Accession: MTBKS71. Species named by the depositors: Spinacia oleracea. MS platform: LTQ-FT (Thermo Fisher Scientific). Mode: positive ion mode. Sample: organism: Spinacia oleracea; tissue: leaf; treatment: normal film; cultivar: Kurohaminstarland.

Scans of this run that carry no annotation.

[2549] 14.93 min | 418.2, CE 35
>50%: 238.0
5-20%: 148.1 286.0 400.1
<5%: 147.1 202.2 268.2 382.1

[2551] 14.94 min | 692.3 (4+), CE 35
>50%: 647.4 676.6 679.0 852.0 871.2 877.5
20-50%: 642.5 651.5 671.3 673.6 678.3 840.0 862.5 868.6

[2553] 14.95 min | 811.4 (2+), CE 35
>50%: 736.5
20-50%: 679.7 680.4 1164.5
5-20%: 666.1 722.6 737.4 787.8 788.5 793.0 1065.4 1165.5 1221.5 1222.5

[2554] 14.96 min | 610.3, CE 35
>50%: 397.2 448.2
20-50%: 398.2 449.3 577.2
5-20%: 195.1 236.2 365.2 366.2 368.1 436.2 578.2
<5%: 434.2 592.3

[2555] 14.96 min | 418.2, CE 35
>50%: 238.1
5-20%: 147.2 148.1 286.0 400.2 408.3
<5%: 202.1 250.0 268.1

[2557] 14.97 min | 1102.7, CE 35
>50%: 665.3 666.3 1084.5
20-50%: 486.2 647.3 648.3 1044.3
5-20%: 485.2 487.1 607.4 608.4 746.4 892.4 893.4

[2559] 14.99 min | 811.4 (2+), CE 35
>50%: 680.0 736.5
20-50%: 1164.4
5-20%: 665.8 666.5 680.9 722.6 727.6 737.5 788.0 1065.4 1165.5 1221.5 1222.5

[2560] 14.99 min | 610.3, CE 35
>50%: 397.2 448.2
20-50%: 398.3 449.2 577.2
5-20%: 195.1 236.2 365.2 366.2 368.2 436.2 578.2

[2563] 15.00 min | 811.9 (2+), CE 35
>50%: 680.2 736.8
20-50%: 666.6 681.0 737.5 788.5 1165.4
5-20%: 665.9 722.9 794.1 1066.4 1164.4 1166.5 1222.5

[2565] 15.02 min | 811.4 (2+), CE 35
>50%: 736.6
20-50%: 679.9 680.5 737.5
5-20%: 666.1 667.0 722.7 728.0 788.2 1066.4 1164.5 1165.4 1221.5 1222.5

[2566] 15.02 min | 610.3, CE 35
>50%: 397.2 448.2
20-50%: 398.2 449.1
5-20%: 195.1 236.2 365.2 368.2 436.1 577.2 578.3
<5%: 366.3 434.3 437.1

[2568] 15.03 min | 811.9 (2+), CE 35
>50%: 680.2 736.7 737.4
20-50%: 666.2 680.8 722.8 1165.5
5-20%: 667.1 788.2 789.0 1066.4 1164.5 1166.5 1222.5
